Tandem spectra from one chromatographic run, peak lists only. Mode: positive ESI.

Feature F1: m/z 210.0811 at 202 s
108.0451(999)
136.0393(512)
80.0502(467)
84.9604(170)
148.0217(153)
192.0661(100)
92.0511(87)
110.0613(66)
94.9947(65)
176.9809(57)
109.0134(56)
107.0499(50)
53.0394(46)
65.0373(46)
109.0464(37)
56.9664(32)

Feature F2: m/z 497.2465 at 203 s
495.2422(999)
437.2371(258)
497.2424(51)
438.2452(46)
439.2451(14)
413.1014(12)
284.0410(12)
280.0851(11)
279.0783(10)

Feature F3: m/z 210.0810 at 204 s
108.0453(999)
80.0504(847)
148.0223(643)
136.0406(608)
136.0224(288)
192.0643(150)
164.0162(137)
149.0250(100)
109.0113(82)
110.0611(78)
84.9605(72)
92.0505(63)
192.0106(60)
109.0485(55)
81.0343(46)
132.9997(43)
110.0078(38)
137.0248(38)

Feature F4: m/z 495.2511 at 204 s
437.2373(999)
438.2362(138)
439.2423(81)
301.0983(45)
477.1514(45)
110.0730(44)
248.0242(44)
299.1029(44)
257.1072(43)
166.0881(39)
284.0432(39)
239.0994(38)
414.1067(37)
265.0927(36)
401.0352(35)
370.1182(33)
279.0705(33)

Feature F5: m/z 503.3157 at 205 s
89.0603(999)
133.0868(742)
177.1127(206)
134.0883(90)
87.0445(75)
90.0648(56)
117.0923(32)
131.0704(26)
73.0681(21)
221.1387(19)
81.0715(19)
487.1464(17)
265.1681(15)
322.1080(15)
314.0847(14)
428.5222(14)
178.1157(14)
373.0935(14)

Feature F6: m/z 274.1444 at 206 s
207.0559(999)
161.0656(969)
145.0200(872)
163.0310(470)
233.0778(440)
255.0773(432)
250.1173(423)
251.0885(398)
272.1321(364)
149.0380(326)
234.0706(326)
101.0604(322)
190.0475(318)
195.0651(313)
215.0772(305)
84.9604(300)
189.0412(292)
82.0663(288)

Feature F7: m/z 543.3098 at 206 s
541.2618(999)
86.0957(78)
120.0795(58)
378.1138(53)
186.1301(51)
99.0417(49)
89.0601(47)
201.1254(43)
253.9632(40)
129.0625(39)
468.1394(39)
290.0611(38)
133.0890(37)
263.0989(37)
417.1729(37)

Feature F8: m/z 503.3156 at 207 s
89.0603(999)
133.0868(928)
177.1136(178)
87.0452(80)
90.0650(49)
134.0893(41)
117.0908(38)
131.0706(36)
263.1365(21)
86.0981(17)
175.0984(16)
136.0786(15)
426.9736(15)
332.0538(14)
239.1484(14)
285.0664(13)
376.4490(13)
459.2872(13)

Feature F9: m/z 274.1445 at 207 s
82.0662(999)
189.0457(992)
233.0749(767)
173.1052(724)
84.9622(680)
251.0809(673)
208.0555(666)
120.0814(644)
187.0268(615)
163.0290(565)
256.1143(565)
207.0551(521)
271.1313(507)
139.0551(492)
230.9588(485)
234.9563(485)
184.1148(470)
194.8589(470)

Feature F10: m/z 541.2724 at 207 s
187.1061(999)
277.1001(806)
539.2712(751)
215.1486(619)
332.0984(503)
375.6871(472)
346.1240(449)

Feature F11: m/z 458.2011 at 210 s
299.1032(999)
317.1141(736)
138.0924(664)
304.0826(331)
286.0728(281)
300.1055(188)
321.1096(150)
303.0999(150)
318.1186(149)
124.0773(121)
139.0959(110)
281.0914(80)
305.0818(65)
287.0770(50)
108.0453(45)
301.0930(41)
319.1172(41)
168.0671(39)

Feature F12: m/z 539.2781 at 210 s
481.2665(999)
482.2664(266)
229.1537(97)
157.1342(62)
121.0777(57)
169.0495(55)
407.9460(42)
89.0612(41)
311.0838(40)
512.7451(39)

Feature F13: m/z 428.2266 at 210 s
273.1250(999)
255.1140(344)
274.1285(266)
291.1369(145)
138.0905(143)
259.1074(75)
228.0334(64)
124.0766(57)
293.1390(55)
214.1055(53)
353.0686(53)
209.0740(51)
195.0682(46)
247.0562(45)
128.0053(45)
171.1521(43)
306.2398(43)
187.0977(42)

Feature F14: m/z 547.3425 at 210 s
89.0609(999)
133.0868(932)
177.1123(215)
134.0898(95)
87.0451(91)
90.0635(71)
221.1396(36)
175.0992(35)
131.0713(32)
178.1169(25)
117.0925(24)
107.0730(13)
283.1789(12)
73.0308(10)
132.0738(10)

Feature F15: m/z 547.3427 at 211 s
89.0607(999)
133.0870(942)
177.1129(236)
87.0449(116)
134.0900(45)
90.0645(45)
221.1381(31)
131.0702(29)
175.0989(27)
178.1155(23)
73.0666(17)
135.0904(14)
180.1017(11)
117.0910(10)

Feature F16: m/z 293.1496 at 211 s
233.0702(999)
271.1319(829)
277.0965(803)
251.0820(708)
249.1167(660)
207.0560(597)
189.0449(542)
161.0665(508)
183.0768(465)
196.0858(348)
227.1065(304)
205.0927(288)
163.0288(265)
145.0176(247)
174.0738(229)
218.0991(220)
240.1112(140)
139.0553(133)

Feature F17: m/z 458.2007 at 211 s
299.1030(999)
317.1143(922)
138.0925(477)
304.0830(265)
300.1064(219)
286.0719(167)
318.1151(145)
321.1102(120)
303.0970(104)
281.0935(89)
124.0758(85)
168.0657(60)
139.0941(43)
305.0878(41)
322.1160(34)
287.0713(28)
301.0851(26)
244.0595(24)

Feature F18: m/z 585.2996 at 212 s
558.0266(999)
583.2893(872)
543.3333(708)
89.0619(672)
155.0759(590)
582.2502(572)
284.1616(563)
511.1522(554)

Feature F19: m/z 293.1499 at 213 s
271.1316(999)
251.0805(949)
233.0694(729)
277.0982(482)
249.1171(417)
189.0434(376)
145.0195(365)
161.0658(350)
227.1049(343)
207.0566(267)
240.1090(240)
174.0787(234)
183.0820(182)
163.0289(154)
119.0041(122)
218.1020(114)
120.0449(110)
139.0562(108)

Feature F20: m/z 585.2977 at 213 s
583.2953(999)
585.2914(195)
525.2889(50)
342.0984(15)
250.9395(14)
323.1297(12)
583.1596(12)
582.2676(12)
180.0995(12)
526.3260(12)
558.0247(12)
325.1048(12)

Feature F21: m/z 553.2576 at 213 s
495.2426(999)
496.2470(482)
70.0659(395)
304.0741(389)
358.0500(377)
430.1794(372)
485.1189(372)
214.0722(348)
296.1002(348)
133.0896(331)

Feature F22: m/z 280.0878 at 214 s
99.0449(999)
188.0719(436)
134.0241(424)
152.0349(399)
216.0664(370)
244.0610(349)
160.0770(330)
162.0201(280)
127.0394(183)
132.0817(180)
106.0287(168)
262.0725(94)
136.0393(76)
108.0447(69)
180.0299(69)
153.0375(59)
100.0495(58)
117.0606(57)

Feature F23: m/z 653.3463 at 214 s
154.0492(999)
595.0875(955)

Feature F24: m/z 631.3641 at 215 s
629.3157(999)
133.0858(75)
89.0622(24)
99.0457(22)
177.1122(18)
315.1595(17)
629.1935(17)
73.0302(15)
87.0452(15)
354.0496(15)
129.0560(15)
125.0589(14)
155.0722(14)
180.0993(14)
615.3177(14)
262.0739(13)
535.5071(12)
245.1442(12)

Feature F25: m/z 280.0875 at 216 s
99.0450(999)
152.0346(590)
188.0707(514)
216.0665(505)
134.0247(458)
244.0615(340)
160.0762(326)
162.0201(309)
127.0402(261)
106.0295(151)
132.0806(134)
162.0560(101)
81.0347(76)
262.0735(71)
136.0407(69)
180.0311(67)
163.0266(67)
160.0403(65)

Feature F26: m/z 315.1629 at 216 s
293.1433(999)
233.0705(557)
277.0952(475)
251.0825(389)
196.0863(370)
271.1306(274)
189.0447(242)
240.1142(233)
218.0981(219)
207.0558(187)
161.0631(166)
174.0738(161)
183.0796(158)
227.1055(151)
205.0932(124)
145.0177(119)
163.0301(119)
278.1028(107)

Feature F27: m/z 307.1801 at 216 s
89.0612(999)
133.0872(827)
177.1124(323)
305.1583(235)
191.0778(122)
287.1444(107)
144.0717(106)
137.0230(97)
166.0884(95)
178.1168(89)
173.0596(84)
217.1023(79)
303.1356(79)
300.0255(75)
262.0726(71)
261.1241(70)
221.1393(69)

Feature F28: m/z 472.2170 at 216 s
317.1141(999)
299.1041(762)
318.1171(161)
300.1085(109)
138.0921(84)
335.1263(80)
124.0754(59)
182.0819(52)
281.0916(44)
319.1191(27)
257.0922(16)
262.0735(14)
164.0763(12)
336.1271(11)
333.1123(11)

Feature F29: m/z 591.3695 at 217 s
89.0605(999)
133.0868(785)
177.1132(180)
87.0451(123)
134.0899(69)
131.0712(56)
90.0629(39)
221.1386(30)
117.0913(29)
175.0956(22)
178.1156(15)
135.0925(14)
103.0408(14)
73.0640(12)
107.0707(10)

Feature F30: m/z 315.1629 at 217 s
293.1436(999)
277.0974(452)
251.0798(402)
233.0699(380)
218.1004(338)
240.1121(275)
189.0429(273)
161.0660(260)
120.0812(247)
163.0288(180)
271.1312(170)
207.0550(168)
196.0865(149)
183.0785(141)
174.0724(117)
249.1124(109)
299.1104(104)
303.1167(91)

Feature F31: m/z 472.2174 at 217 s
317.1142(999)
299.1037(861)
318.1172(229)
300.1076(185)
182.0830(85)
138.0921(82)
335.1241(77)
281.0938(56)
124.0769(43)
319.1165(25)
336.1305(19)
301.1130(17)
239.0834(16)
303.1004(16)
273.1234(13)
282.0945(12)
125.0802(12)
164.0705(12)

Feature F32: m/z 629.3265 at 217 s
627.3206(999)
629.3184(215)
569.3133(45)

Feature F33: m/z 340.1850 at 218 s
337.6712(999)
338.1743(341)
337.1645(157)
315.6562(123)
177.1149(102)
159.0955(102)
89.0620(92)
218.0980(91)
189.0436(90)
196.0851(86)
111.0419(80)
277.0929(76)
195.0619(74)
338.6723(74)
251.0840(58)
233.0723(50)
294.1468(50)
112.0271(48)

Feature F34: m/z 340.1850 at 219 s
337.6723(999)
338.1714(330)
315.6599(211)
89.0621(129)
337.1720(118)
277.0963(115)
133.0870(100)
233.0680(83)
316.1578(81)
315.1565(65)
251.0848(60)
161.0643(59)
338.6709(55)
207.0557(48)
293.1444(46)
321.1231(46)
218.0995(43)
174.0725(43)

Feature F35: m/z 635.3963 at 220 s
89.0608(999)
133.0870(983)
177.1134(279)
87.0449(125)
131.0707(71)
134.0910(70)
175.0977(48)
90.0638(41)
178.1172(34)
221.1379(29)
117.0914(18)
159.1005(14)
135.1015(13)
179.1274(12)
73.0650(12)
265.1625(11)
219.1244(11)

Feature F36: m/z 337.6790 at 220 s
315.1570(999)
233.0695(526)
251.0817(469)
277.0960(448)
196.0861(347)
89.0604(302)
218.1000(301)
240.1129(297)
293.1444(270)
315.6601(257)
174.0739(215)
183.0796(205)
321.1237(187)
189.0441(180)
161.0655(180)
262.1248(166)
207.0553(162)
205.0919(156)

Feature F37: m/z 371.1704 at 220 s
348.1619(999)
233.0696(945)
277.0967(680)
340.1785(673)
326.1471(565)
207.0568(439)
348.6650(377)
251.0816(340)
189.0439(280)
321.1211(233)
337.1718(232)
145.0184(226)
303.1116(197)
340.6754(138)
304.1307(116)
259.0912(107)
163.0270(106)
365.1550(99)

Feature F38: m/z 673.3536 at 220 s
622.0272(999)
133.0870(575)
564.8817(575)
671.3334(503)
317.1135(448)
312.1878(424)
312.0927(357)
486.2660(351)
670.0283(351)
670.3099(351)
631.2779(345)

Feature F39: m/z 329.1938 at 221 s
89.0607(999)
133.0870(709)
177.1129(387)
221.1402(106)
87.0452(99)
144.0776(95)
313.1193(86)
131.0686(69)
303.1463(51)
178.1176(41)
86.0970(39)
272.1480(34)
226.9056(34)
262.1326(32)
262.9306(31)
173.0835(30)
67.0167(27)
117.0918(25)

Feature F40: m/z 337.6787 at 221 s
315.1577(999)
277.0949(714)
251.0809(618)
233.0722(549)
196.0864(390)
315.6591(380)
218.0998(363)
271.1311(350)
293.1431(308)
133.0885(303)
189.0459(281)
240.1121(281)
262.1246(276)
161.0646(267)
207.0509(239)
321.1264(219)
183.0826(206)
89.0612(188)

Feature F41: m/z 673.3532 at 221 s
671.3450(999)
664.7540(31)
301.1474(30)
439.1737(30)

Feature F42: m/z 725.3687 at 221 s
657.3664(999)
658.3752(531)
622.0211(180)
659.3666(153)
347.1351(68)
398.7474(62)
311.1093(60)
527.4888(56)

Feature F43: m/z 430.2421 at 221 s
273.1235(999)
255.1138(234)
274.1273(171)
256.1123(101)
126.0932(61)
138.0941(49)
275.1385(29)
291.1300(23)
120.0788(20)
180.1009(20)
282.0014(19)
291.0562(19)
269.0219(18)
245.1167(18)
183.0904(18)
310.9245(17)
375.4516(17)
316.1496(16)

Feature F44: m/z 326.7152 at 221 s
89.0616(999)
133.0866(330)
177.1136(295)
295.1092(187)
150.0543(164)
325.1799(162)
120.0821(156)
147.1221(135)
305.0915(131)
219.0710(127)
245.2039(125)
257.1244(123)
259.1066(123)
262.9290(119)

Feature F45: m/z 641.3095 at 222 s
602.0355(999)
583.2921(662)
498.1436(290)
86.0972(281)
491.7285(264)
450.1891(247)
578.9158(247)

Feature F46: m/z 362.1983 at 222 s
359.6841(999)
360.1856(359)
359.1815(245)
89.0605(233)
133.0867(196)
337.6732(147)
177.1143(103)
360.6873(79)
233.0711(75)
337.1698(61)
144.0765(58)

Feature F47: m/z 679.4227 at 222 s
133.0869(999)
89.0605(662)
177.1130(374)
87.0451(88)
221.1404(80)
134.0900(78)
131.0715(57)
175.0968(54)
178.1170(47)
90.0649(29)
309.1942(28)
117.0946(19)
353.2166(18)
265.1671(16)
176.1017(14)
219.1289(12)
222.1421(11)

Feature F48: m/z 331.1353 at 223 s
313.1190(999)
108.0819(576)
295.1091(394)
146.0241(171)
314.1229(169)
225.1024(140)
253.0996(123)
257.1284(118)
285.1232(114)
212.0971(113)
296.1099(107)
168.1014(86)
194.0824(82)
118.0298(80)
197.1095(76)
109.0848(70)
226.1067(66)
331.1336(51)

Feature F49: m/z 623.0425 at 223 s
540.0057(999)
558.0180(355)
477.9891(338)
393.9710(214)
455.9876(177)
475.9966(165)
415.9745(115)
541.0089(110)
413.9760(102)
331.9554(86)
351.9629(70)
457.9850(70)
289.9443(55)

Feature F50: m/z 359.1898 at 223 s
337.1700(999)
89.0606(479)
277.0970(428)
337.6709(412)
251.0807(368)
233.0707(367)
133.0869(337)
218.1004(327)
240.1126(301)
196.0859(268)
262.1260(252)
177.1122(227)
189.0466(176)
321.1245(176)
315.1548(175)
207.0555(173)
227.1053(164)
303.1135(142)

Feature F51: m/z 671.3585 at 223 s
613.3399(999)
385.1298(294)
537.1412(241)
614.3553(238)
263.1360(231)
535.6296(220)
84.0463(206)

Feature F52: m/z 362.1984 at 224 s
359.6849(999)
360.1844(469)
89.0610(213)
337.6725(176)
359.1848(173)
133.0868(149)
177.1133(114)
251.0816(93)
277.0977(77)
233.0707(64)
337.1695(57)
321.1204(56)
360.6840(53)
144.0786(53)
315.6592(50)
196.0889(50)

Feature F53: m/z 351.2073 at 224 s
89.0609(999)
133.0870(885)
177.1128(446)
144.0773(187)
221.1407(110)
90.0634(60)
166.0895(54)
331.1736(49)
134.0915(44)
347.1685(42)
87.0449(41)
217.1064(39)
178.1151(37)
349.1855(35)
173.0794(28)
265.1693(28)
303.1398(26)
199.0943(23)

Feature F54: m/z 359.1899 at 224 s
337.1696(999)
89.0607(474)
277.0979(377)
240.1112(327)
196.0869(308)
218.1004(272)
337.6744(260)
262.1242(250)
133.0866(245)
233.0715(234)
321.1243(219)
251.0823(147)
144.0790(144)
315.1573(131)
227.1052(130)
249.1178(130)
207.0561(118)
284.1389(114)

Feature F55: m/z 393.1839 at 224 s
370.1740(999)
362.1902(834)
233.0702(461)
277.0979(455)
370.6747(421)
251.0802(333)
348.1605(325)
207.0547(224)
348.6606(203)
321.1222(198)
189.0442(173)
163.0287(166)
326.1464(150)
303.1169(130)
359.1816(103)
347.1373(99)
362.6975(93)
145.0202(67)

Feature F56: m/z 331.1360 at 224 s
313.1183(999)
295.1092(547)
108.0816(458)
285.1239(198)
253.0963(177)
212.0965(176)
197.1076(150)
146.0241(147)
211.0877(130)
194.0799(129)
226.1086(129)
225.1052(118)
168.1045(86)
270.1025(82)
296.1149(77)
144.0789(70)
314.1194(68)
257.1257(67)

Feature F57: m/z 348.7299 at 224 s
89.0606(999)
133.0869(896)
177.1123(287)
144.0759(157)
87.0457(120)
173.0812(106)
134.0897(104)
131.0713(96)
221.1436(94)
347.1637(88)
124.0805(66)
175.0958(63)
178.1182(58)
303.1385(51)
102.0697(48)
261.1286(48)
217.1062(41)
90.0615(39)

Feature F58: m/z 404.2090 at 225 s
401.6935(999)
379.6814(598)
180.1019(531)
401.1928(410)
130.0666(355)
225.1312(355)
161.0656(343)
133.0926(272)
347.1512(251)

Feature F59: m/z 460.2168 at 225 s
299.1024(999)
317.1139(906)
300.1111(249)
281.0937(149)
126.0919(104)
318.1187(98)
182.0805(67)
138.0900(50)
457.1975(48)
206.0669(42)
307.1347(42)
369.6854(40)
327.0935(37)
175.1029(36)
215.0587(35)

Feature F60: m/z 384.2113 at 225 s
381.6986(999)
382.1997(453)
381.1955(362)
89.0610(324)
133.0866(288)
177.1119(105)
360.1903(100)
144.0780(99)

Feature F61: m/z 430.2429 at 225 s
273.1252(999)
255.1155(489)
274.1275(355)
216.1239(199)
256.1187(152)
378.1653(71)
180.1030(70)
145.0189(69)
277.1037(58)
199.0643(55)
313.1532(49)
289.9818(48)
329.1273(47)
273.0800(45)
162.0363(44)

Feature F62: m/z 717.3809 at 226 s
715.3710(999)
717.3759(122)
89.0621(25)
177.1120(22)
657.3625(22)
133.0854(13)
457.2563(11)
435.7115(11)

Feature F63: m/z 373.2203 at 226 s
89.0606(999)
133.0868(879)
177.1128(525)
144.0775(246)
221.1392(137)
131.0710(69)
134.0908(68)
166.0911(64)
261.1325(44)
90.0642(39)
87.0440(37)
178.1157(37)
102.0693(33)
331.1750(32)
265.1657(28)
188.1034(28)
122.0655(27)
73.0315(26)

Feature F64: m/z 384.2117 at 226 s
381.6985(999)
89.0604(601)
382.1997(380)
381.1974(315)
133.0864(308)
177.1129(179)
359.6849(171)
233.0701(108)
382.6990(93)

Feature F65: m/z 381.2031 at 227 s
359.1841(999)
133.0863(674)
89.0608(615)
177.1118(461)
218.1000(439)
277.0960(403)
262.1248(392)
359.6854(352)
240.1126(344)
233.0718(303)
144.0774(256)
251.0793(212)
196.0869(192)
321.1223(190)
365.1492(179)
337.1716(157)
174.0729(118)
360.1897(117)

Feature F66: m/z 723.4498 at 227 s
133.0869(999)
89.0605(517)
177.1127(425)
221.1402(128)
175.0975(125)
87.0453(85)
134.0911(81)
265.1641(51)
178.1167(48)
131.0700(44)
309.1873(41)
222.1415(37)
135.0940(24)
90.0637(23)
219.1225(20)
223.1554(19)
397.2413(17)
353.2162(17)

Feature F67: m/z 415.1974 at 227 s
392.1874(999)
384.2052(905)
370.1722(417)
251.0807(346)
392.6887(284)
233.0708(275)
277.0960(225)
348.1630(203)
370.6786(144)
381.1957(143)
384.7068(136)
189.0452(134)
393.1879(125)
207.0536(99)
303.1171(73)
163.0285(65)
326.1506(63)
259.0871(54)

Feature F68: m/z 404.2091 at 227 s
195.0626(999)
166.0870(941)
133.0872(816)
401.6913(708)
193.0623(674)
84.0819(658)
296.1206(599)
316.9993(558)
291.0654(541)
180.1037(533)
288.1224(533)
173.9710(524)
320.8126(475)

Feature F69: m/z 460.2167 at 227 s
299.1034(999)
317.1146(989)
318.1166(163)
300.1071(154)
281.0959(103)
126.0919(84)
83.0874(48)
319.1191(44)
233.0728(40)
282.0764(34)
294.1802(24)
460.2172(24)
421.1433(23)
283.9452(23)
392.1864(23)
251.0741(22)
277.0991(21)
384.1965(20)

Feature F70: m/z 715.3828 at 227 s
715.3721(999)
318.1060(26)
165.0541(22)
376.1319(22)

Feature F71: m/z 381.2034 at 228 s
359.1830(999)
89.0607(931)
133.0864(577)
277.0952(410)
240.1112(407)
196.0869(380)
218.1000(375)
177.1137(329)
359.6853(325)
233.0699(317)
262.1262(296)
321.1221(221)
251.0831(196)
144.0783(166)
284.1392(165)
207.0573(156)
337.1672(147)
365.1498(143)

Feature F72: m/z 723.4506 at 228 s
133.0869(999)
89.0607(899)
177.1120(393)
221.1384(177)
131.0711(147)
87.0468(84)
175.1005(74)
353.2212(51)
178.1176(44)
309.1951(43)
219.1184(39)
635.3851(37)
265.1684(33)
441.2742(30)
115.0777(29)
239.1531(29)
315.1285(29)
181.0260(29)

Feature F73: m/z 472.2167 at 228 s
317.1142(999)
299.1038(856)
300.1064(161)
318.1176(145)
138.0916(83)
124.0765(65)
281.0947(61)
335.1224(50)
182.0838(28)
125.0792(13)
301.1099(13)
319.1160(12)
303.1024(11)
239.0865(11)
336.1292(11)
271.1102(10)
253.0997(10)

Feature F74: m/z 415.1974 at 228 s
392.1861(999)
384.2021(634)
370.1761(470)
233.0701(377)
251.0812(335)
392.6880(308)
277.0974(271)
189.0432(268)
393.1920(251)
348.1596(249)
370.6727(181)
384.7043(150)
348.6604(144)
89.0600(122)
391.1966(116)
349.1749(104)
381.2036(104)
295.1051(91)

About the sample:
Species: Homo sapiens
Acquired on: maXis
Preparation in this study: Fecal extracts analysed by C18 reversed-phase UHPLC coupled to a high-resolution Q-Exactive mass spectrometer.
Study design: Untargeted metabolomics of human fecal samples from people with inflammatory bowel disease (Crohn's disease, ulcerative colitis) and healthy people, to relate metabolite profiles to disease group and severity. Runs include extraction blanks, no-injection blanks and standard mixes.
Clinical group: Crohn's disease
Material: feces
Dataset: IBD Severity Part 2 Human Samples
Accession: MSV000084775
